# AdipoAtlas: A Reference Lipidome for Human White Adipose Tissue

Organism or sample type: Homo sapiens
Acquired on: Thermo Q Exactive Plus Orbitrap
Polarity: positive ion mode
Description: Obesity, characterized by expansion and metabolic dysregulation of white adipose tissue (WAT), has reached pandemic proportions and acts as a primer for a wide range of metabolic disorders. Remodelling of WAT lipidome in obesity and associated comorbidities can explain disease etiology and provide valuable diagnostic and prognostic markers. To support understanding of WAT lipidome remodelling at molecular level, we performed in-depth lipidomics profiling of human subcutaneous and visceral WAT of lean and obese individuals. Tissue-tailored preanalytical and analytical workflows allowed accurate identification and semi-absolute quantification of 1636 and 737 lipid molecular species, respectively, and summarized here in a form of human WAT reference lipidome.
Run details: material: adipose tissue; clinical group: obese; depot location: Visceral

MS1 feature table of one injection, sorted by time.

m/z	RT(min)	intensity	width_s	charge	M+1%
176.023	4.21	1.3e6	13	-	-
369.384	4.21	6.9e5	6	1	29
200.237	4.21	2.2e5	5	-	-
281.295	4.22	3.7e5	6	1	26
715.510	4.24	2.7e5	9	-	-
201.002	4.24	2.5e5	26	-	-
749.577	4.24	2.2e5	11	-	-
711.566	4.25	1.8e6	9	1	40
204.994	4.25	6.4e5	147	-	-
174.185	4.25	3.6e5	6	-	-
704.523	4.25	2.4e5	10	1	56
324.170	4.26	8.8e5	5	1	28
214.085	4.26	3.7e5	5	-	-
743.022	4.26	2.3e5	7	-	-
392.762	4.26	2.2e5	17	-	-
756.483	4.26	2.1e5	8	1	50
690.506	4.27	2.1e6	9	1	43
824.484	4.27	4.9e5	20	1	37
199.006	4.27	2.6e5	4	-	-
688.491	4.27	2.2e5	8	1	57
704.560	4.27	5.0e5	11	1	66
681.494	4.27	3.5e5	8	2	69
287.110	4.28	4.4e5	10	-	-
153.113	4.29	1.4e6	5	-	-
151.098	4.29	1.2e6	4	-	-
165.113	4.29	9.1e5	5	-	-
163.098	4.29	8.8e5	3	-	-
178.109	4.29	4.9e5	4	-	-
167.129	4.29	4.7e5	4	-	-
169.108	4.29	3.7e5	4	-	-
177.113	4.29	2.9e5	4	-	-
179.129	4.29	2.7e5	4	-	-
154.097	4.29	2.0e5	6	-	-
282.155	4.30	1.2e6	10	1	15
378.746	4.30	3.6e5	11	-	-
265.128	4.30	2.6e5	10	-	-
725.985	4.30	2.4e5	10	-	-
193.986	4.31	1.5e6	23	-	-
214.084	4.31	3.9e5	10	-	-
251.154	4.31	3.2e5	5	-	-
